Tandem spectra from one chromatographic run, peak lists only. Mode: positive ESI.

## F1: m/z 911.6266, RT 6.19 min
86.0957:5
102.0955:5
104.1095:6
231.9120:5
233.8617:5
235.1054:5
248.1479:7
263.0366:5
267.1096:5
281.2421:5
321.2159:6
343.2015:6
353.0335:5
353.3031:6
371.2780:7
372.1942:7
380.2445:5
389.2359:5
400.2396:7
411.2042:6
425.1689:4
431.7720:6
445.2464:5
470.6981:4
494.6852:6
503.3168:5
525.1608:8
559.5067:5
603.9072:6
725.5518:6
739.1522:5
783.4764:5
834.6722:7
834.7458:7
852.0213:5
911.6305:100

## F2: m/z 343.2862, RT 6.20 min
109.1017:5
117.0350:8
118.9972:4
123.0403:7
123.1404:7
124.9994:8
163.0757:14
164.0760:7
177.0901:5
184.0742:100
185.0480:6
193.1273:8
212.9075:10
234.1911:8
241.2434:8
256.2599:9
264.2703:69
265.2740:26
283.9782:4
291.0487:7
299.2371:6
301.8946:7
317.2552:8
326.3397:6
331.2162:7
341.1404:6
341.2264:9
341.2472:9
341.2971:5

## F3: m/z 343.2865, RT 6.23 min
86.1006:11
95.0889:6
105.0325:19
109.0995:6
124.9972:6
129.1017:7
163.0765:34
166.0898:8
179.1851:10
183.9282:6
184.0311:6
184.0748:100
184.1433:5
185.0768:11
225.1644:5
238.9767:5
250.2544:6
264.2282:8
264.2702:76
265.2735:17
265.3216:8
270.2585:10
283.1146:5
324.2215:8
326.3383:6
328.2733:5
341.2313:13
341.2647:5
341.6574:9

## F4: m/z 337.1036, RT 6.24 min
82.0655:2
184.0773:11
185.0749:2
210.1378:2
236.2253:2
237.2389:2
254.9003:1
264.2643:2
279.9430:1
287.0039:1
295.0078:2
326.6958:3
337.1043:100

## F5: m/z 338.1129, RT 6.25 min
88.0228:10
109.0920:8
149.0101:6
184.0533:13
184.0743:58
185.0821:9
236.2085:9
236.2469:29
240.9627:6
265.1105:8
269.0829:7
270.9561:7
298.9309:7
300.9254:6
327.9037:12
329.2664:8
329.7600:6
336.2572:10
338.1084:100

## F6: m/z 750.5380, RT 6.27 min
79.0527:10
113.1312:11
116.0804:9
120.0538:10
128.0626:10
133.1005:15
155.0141:12
184.0764:58
264.2332:9
264.2686:14
266.2815:10
269.2247:12
359.2548:16
361.2745:58
362.2772:29
363.2838:11
364.2604:26
385.2746:17
387.2877:33
388.0990:13
388.3023:12
390.2756:43
416.1673:11
484.2760:15
607.5092:13
609.5186:25
610.5313:28
611.5496:32
612.5421:13
622.0328:14
655.2935:12
695.4667:16
725.5585:10
726.5744:11
748.5226:36
750.5460:100

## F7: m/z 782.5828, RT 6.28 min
120.9572:4
124.9999:5
162.9431:4
184.0227:3
184.0742:100
184.1790:4
185.0743:4
186.0818:5
264.2683:5
379.2513:3
387.3000:3
398.2155:3
404.1903:3
485.6723:3
511.2686:3
524.9556:3
552.8427:3
565.6547:3
577.5266:3
585.2536:3
635.3886:5
638.4171:4
641.8542:3
696.7838:3
702.2962:5
707.2465:3
725.5656:8
725.7512:3
761.4900:3
778.4981:3
778.9044:3
779.3885:3
779.5149:7
780.4716:3
780.5666:8
781.0091:4

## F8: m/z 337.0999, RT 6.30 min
81.0703:2
86.0984:2
126.0890:2
132.0061:2
147.1203:3
151.0986:3
156.0836:2
184.0714:13
208.8569:2
213.1135:2
236.2363:3
247.0916:2
255.1178:2
256.2650:3
264.2726:4
308.8890:2
316.6735:3
331.2169:2
331.9138:2
333.2258:2
335.2362:2
337.1046:100

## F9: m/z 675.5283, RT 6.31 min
124.9995:3
184.0734:100
185.0754:6

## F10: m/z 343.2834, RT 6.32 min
81.0766:12
95.0878:9
105.0342:12
124.9980:7
149.1420:9
163.0725:7
164.0777:7
184.0729:100
225.0988:6
231.1671:8
256.2616:6
262.2617:7
264.2376:7
264.2695:52
265.2708:22
283.2513:5
285.1506:7
296.7783:6
341.1404:5
341.2049:13
341.2334:10
341.2599:8
341.3044:9

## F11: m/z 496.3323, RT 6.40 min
94.0739:5
98.9873:9
105.0443:6
141.0733:7
155.0107:7
175.1277:8
182.9393:6
192.8892:6
198.9615:9
222.0305:6
239.0206:6
244.9753:9
245.2314:7
261.1544:8
262.0937:10
313.2725:18
324.7225:10
326.2657:13
346.8448:7
370.2636:10
379.1621:6
380.2320:5
385.2759:5
391.2087:8
393.2421:6
398.2171:8
408.1221:6
422.7808:10
435.2677:8
436.7242:6
437.2286:8
481.2788:6
493.3312:6
493.8199:17
494.3290:7
496.3327:100

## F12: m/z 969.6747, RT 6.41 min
119.0854:4
184.0758:10
214.1511:4
251.1059:3
264.2797:4
270.0204:4
386.7139:4
413.2018:4
434.1826:4
452.7312:3
464.2106:3
472.1952:4
480.2743:5
542.4979:4
543.5036:4
599.2996:4
657.2380:5
681.4263:3
697.3245:5
723.4698:4
725.5605:5
727.2780:4
754.5344:4
760.1788:4
761.0343:4
796.3079:4
797.4594:5
800.2411:4
832.5411:3
843.9920:4
921.3868:4
928.1063:4
954.4554:4
966.7354:3
967.6040:4
969.6754:100

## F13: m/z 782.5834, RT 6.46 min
93.0725:4
101.0734:3
121.0961:3
124.9998:6
138.0550:3
146.9832:8
184.0354:6
184.0728:100
185.0819:8
185.1282:4
214.0802:7
228.9723:3
264.2636:4
304.1614:3
311.9529:3
356.2443:3
379.3449:4
404.0855:3
411.7745:3
421.2292:4
446.1989:4
447.9153:4
476.3018:4
495.4524:4
499.2234:4
542.4958:4
597.4789:6
696.4796:3
721.4548:4
721.4921:4
725.5640:6
756.5126:3
758.0279:3
778.5609:4
779.4911:4
780.5347:14

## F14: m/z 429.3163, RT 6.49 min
89.0636:10
109.1044:9
112.1121:6
193.0619:6
212.9399:7
235.0781:6
293.9767:5
324.1552:7
327.1479:9
329.2068:6
331.2109:11
345.2007:7
362.7524:7
365.1335:7
380.2089:8
389.7470:7
409.7046:7
411.6837:5
421.1843:9
427.2269:6
427.3228:6
429.3177:100

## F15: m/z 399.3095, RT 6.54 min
111.1154:9
115.9612:9
133.9593:7
136.9374:9
151.9790:7
172.9876:7
184.0731:8
201.0121:8
214.0403:8
256.0044:10
257.9853:11
261.2797:8
274.0157:13
283.2727:12
299.1604:7
302.2827:7
318.1702:8
325.9807:9
339.2177:9
357.2519:16
357.3767:8
357.9734:8
371.2604:13
372.2460:8
377.9964:14
379.2150:8
379.2635:7
379.7599:15
379.9843:10
380.2679:15
388.2186:8
388.2553:18
388.7551:18
389.2529:8
389.7552:10
399.3114:100

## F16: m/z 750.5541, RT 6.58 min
97.0642:10
129.0569:19
135.1166:13
146.9818:24
184.0732:77
191.1828:12
266.2821:10
292.2994:9
339.1972:12
359.2502:10
361.2759:100
362.2762:12
364.2623:27
385.2796:15
386.2849:9
387.2940:28
388.3036:10
390.2784:33
484.2940:19
510.2964:11
549.4754:9
558.7836:12
607.4982:12
608.3452:9
609.4674:11
609.5275:45
610.5213:22
611.5353:23
612.4832:10
612.5328:16
622.0353:10
725.5613:23
732.5548:10
746.5331:10
748.5246:17
750.5458:95

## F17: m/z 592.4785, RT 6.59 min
81.0741:6
104.1080:41
109.0275:5
115.0904:5
122.9949:6
128.9522:5
184.0743:35
197.2088:8
231.1275:5
244.1779:12
255.0026:8
274.0889:5
279.1252:5
310.3088:7
311.3076:4
349.1645:6
368.6561:8
380.7768:8
391.9653:6
407.8410:6
446.9549:7
463.7468:9
500.6833:7
520.8992:4
533.5546:6
540.4016:5
562.8490:8
589.3877:11
590.2908:8
590.8957:5
592.4708:100

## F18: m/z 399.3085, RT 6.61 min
125.0032:7
164.9930:6
184.0742:10
186.0527:6
218.0879:4
231.0246:4
242.1086:6
252.8571:5
264.2681:6
284.9375:5
309.9110:6
311.1913:4
321.2090:5
329.1958:9
331.2400:5
336.1962:8
337.2021:12
339.1876:4
340.2553:6
357.2571:5
357.7542:4
359.6807:9
362.2195:5
366.7609:6
369.7444:4
370.2521:5
371.2278:4
371.9563:4
377.0170:7
377.9970:8
379.2554:13
379.7663:6
380.7495:6
382.2996:5
389.2381:9
399.3109:100

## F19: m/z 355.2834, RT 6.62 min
134.0374:5
135.0834:6
136.9288:4
158.8521:4
167.0701:7
184.0543:14
184.0758:14
186.0755:17
228.9751:3
240.2305:5
250.9886:5
264.2671:18
265.2788:14
267.2861:4
292.9254:5
331.3026:13
337.2107:5
338.3241:4
344.2915:6
355.2829:100

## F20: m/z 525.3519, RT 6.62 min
83.0893:13
88.0401:19
95.0834:9
106.0543:10
106.1123:8
120.9650:7
121.0991:10
127.1105:11
132.0838:10
146.8540:7
165.0190:8
173.0222:16
185.0764:8
210.7888:8
228.9134:12
247.9215:8
265.2437:10
266.2585:9
283.2676:8
339.2914:30
340.2931:14
341.3044:93
342.3134:18
354.2979:17
362.7381:10
367.2442:11
422.2630:18
444.7468:9
479.3348:15
502.3117:8
504.6673:13
508.2021:9
508.2906:18
523.1526:11
523.3888:8
525.3519:100

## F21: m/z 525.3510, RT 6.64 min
88.0420:8
93.0721:5
106.0510:15
116.9825:5
159.1065:5
175.1432:6
180.9675:6
184.0704:6
201.0561:6
260.0622:7
270.0183:5
298.3161:7
328.1582:7
339.2409:7
339.2915:36
340.2961:12
341.3023:42
342.1961:6
342.3012:9
348.1169:5
354.3026:10
371.2567:8
372.2677:6
389.2539:5
408.2312:6
421.2756:17
474.3293:5
478.3056:5
481.2507:6
486.2824:5
508.2980:5
514.8372:6
522.3475:12
523.1498:6
523.4750:5
525.3508:100

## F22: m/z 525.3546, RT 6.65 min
88.0417:28
95.0853:8
106.0469:7
117.0903:7
133.0847:16
154.9378:10
163.1474:8
179.1797:8
179.9945:11
206.9241:9
214.1344:7
215.1414:11
280.2495:7
284.1553:8
308.3020:7
332.2122:10
339.2801:22
340.2886:10
340.3248:9
341.3055:53
354.3024:13
375.1996:10
385.3918:8
397.7617:7
410.7637:7
421.2714:9
422.1783:9
439.9529:7
464.2581:8
465.1606:8
505.8754:15
506.2818:8
510.4030:10
522.3393:8
522.7590:7
525.3485:100

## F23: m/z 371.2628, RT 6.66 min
83.0870:4
86.0953:9
118.9081:4
136.9314:12
162.9430:5
166.9493:4
180.9629:12
198.9674:16
216.9708:4
217.9788:5
253.1403:8
264.2655:10
268.2588:5
276.0588:6
289.6815:6
303.1042:4
321.9550:5
329.3436:4
333.0194:5
337.6706:5
343.1296:4
347.9934:5
349.1499:5
351.0198:5
362.2644:15
362.7625:5
362.8987:6
369.2155:8
371.2644:100

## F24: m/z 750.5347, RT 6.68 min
121.1005:8
124.9859:10
129.0545:8
133.1003:11
145.0998:10
146.9840:14
147.1158:12
161.1328:10
184.0708:44
203.1783:11
279.2681:13
292.2991:9
330.2833:12
337.2783:9
361.2736:52
362.2806:17
386.2811:10
387.2866:30
390.2747:31
391.2762:20
446.3096:9
484.2162:12
520.5065:9
571.4756:12
609.3789:13
609.5275:33
609.5756:9
610.5312:22
611.5389:26
612.5425:12
613.5609:8
695.4705:11
725.5485:9
747.5189:17
748.5306:21
750.5442:100

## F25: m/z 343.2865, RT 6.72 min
86.0970:15
95.0843:5
98.1063:5
123.1157:6
124.9975:15
131.0871:6
163.0707:15
180.1843:9
184.0733:100
185.0790:17
186.0394:5
210.9626:4
216.9858:5
226.0904:4
241.2427:7
256.2577:7
262.2524:8
264.2316:5
264.2688:89
265.2744:8
266.2744:10
323.7024:4
341.2636:8

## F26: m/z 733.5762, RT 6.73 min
86.0965:2
124.9990:4
184.0736:100
185.0779:5

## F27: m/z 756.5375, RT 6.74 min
124.9998:4
146.9827:2
184.0734:100
185.0766:4
264.2708:2
754.5368:5

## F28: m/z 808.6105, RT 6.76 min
104.0623:2
124.9999:8
184.0732:100
214.0864:2
372.2655:2
552.5402:5
723.0340:2
738.1431:2
804.5438:2
805.5573:4
806.5717:13

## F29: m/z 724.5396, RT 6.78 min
81.0708:5
86.0974:15
95.0877:5
129.0587:8
146.9822:17
175.1140:5
184.0740:23
201.1640:5
266.2850:9
280.2741:10
284.2961:5
337.2753:10
361.2088:5
361.2731:100
362.2784:27
363.2821:7
364.2617:54
365.2652:11
390.2769:6
484.2793:21
502.5004:6
520.5004:9
540.4753:5
542.4922:63
543.4941:27
544.4915:10
583.5094:20
584.5175:20
585.5230:28
586.5223:13
666.4879:50
667.4848:19
668.4941:8
722.5096:12
722.5552:18
724.5308:67

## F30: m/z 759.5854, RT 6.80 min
125.0000:5
184.0735:100
185.0767:8
366.1434:3
756.5482:2
757.5602:2

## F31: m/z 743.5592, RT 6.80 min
93.0688:8
104.1101:7
109.1004:8
125.0009:6
138.0581:6
146.9814:10
163.9988:8
175.0622:8
184.0733:100
264.2709:13
279.2655:6
285.2419:6
337.2421:6
374.8821:7
384.2668:8
385.2713:16
413.2498:7
478.3264:6
515.4561:11
542.5165:6
550.5107:8
572.4708:7
599.4940:8
600.5084:11
601.5103:19
602.5190:9
666.4827:8
667.4842:7
676.5368:6
703.4705:10
717.4330:6
725.5656:9
726.5686:15
740.5964:7
741.2956:6
741.5536:8

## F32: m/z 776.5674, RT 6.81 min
120.9636:6
131.0884:9
146.9819:31
166.0660:8
184.0726:100
263.1975:6
264.2788:7
278.2382:6
292.2974:5
338.2701:6
362.6807:6
385.2707:16
387.2842:17
388.2426:6
390.2749:8
481.5672:6
484.2568:7
578.5264:5
595.4614:7
597.4796:10
605.5334:5
632.5038:5
633.5374:7
634.5195:8
635.5375:8
636.5567:10
715.5035:6
721.4680:10
722.4929:5
726.5674:8
729.4786:6
732.5002:7
772.5378:14
773.5281:6
774.0380:9
774.5435:16

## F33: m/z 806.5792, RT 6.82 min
86.0987:2
125.0017:3
146.9816:3
184.0737:100
185.0766:6
621.4761:3
746.4850:3
804.5567:3
806.5745:12

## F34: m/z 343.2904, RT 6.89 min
81.0694:11
85.1020:8
86.0999:7
95.0897:7
123.1136:4
125.0010:9
163.0565:3
163.1457:3
183.0592:5
184.0741:100
184.2121:6
189.1628:4
222.2230:4
256.2683:6
257.2665:5
264.2288:7
264.2693:81
289.0698:6
341.3124:4
343.2883:4

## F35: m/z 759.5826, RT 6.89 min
124.9999:3
184.0733:100
185.0765:5
756.5457:2
759.5732:15

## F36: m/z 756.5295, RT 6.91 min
125.0007:4
184.0737:100
185.0773:6
754.5411:3

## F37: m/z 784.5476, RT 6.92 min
125.0017:6
146.9814:8
184.0737:100
185.0783:6
214.0812:8
542.4984:5
575.4949:2
576.4774:3
598.5207:3
601.5231:3
603.5343:2
622.0215:3
666.4825:5
667.4932:3
721.4781:3
722.4802:3
725.5613:4
727.5693:2
780.5560:11
781.5558:14
782.5660:23

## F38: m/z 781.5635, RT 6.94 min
87.0989:4
96.8801:2
125.0001:3
135.1208:2
146.9806:18
184.0748:100
185.0771:10
214.0825:3
318.2225:2
329.2895:2
372.2114:2
372.2660:2
387.3036:4
503.4985:3
542.4931:5
543.4893:3
561.2957:2
576.5136:4
597.4188:3
597.4907:8
598.4910:4
636.5638:5
637.5623:4
638.5587:2
666.4839:5
667.4836:3
721.4774:8
722.5441:5
725.5466:7
726.5464:4
771.0061:2
777.5134:3
777.5949:3
778.6045:4
779.5056:3
781.5588:20

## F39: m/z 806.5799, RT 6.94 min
86.0979:2
125.0010:6
184.0740:100
185.0763:3
804.5460:3
806.5742:18

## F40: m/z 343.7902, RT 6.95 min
82.0657:4
85.1003:4
86.1079:8
95.0861:8
96.0802:4
105.0328:4
123.1155:4
124.9614:4
125.0028:12
163.0754:21
183.9895:3
184.0734:82
185.0759:8
214.2417:4
222.2177:4
250.2504:4
256.2655:6
262.2498:3
264.2093:5
264.2689:100
265.2709:11
277.0292:5
315.2448:6
342.1554:4

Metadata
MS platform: impact
Run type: blank
Method: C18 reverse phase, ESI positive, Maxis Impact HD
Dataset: Malawi Legume Study
Tags: Stool, metabolomics
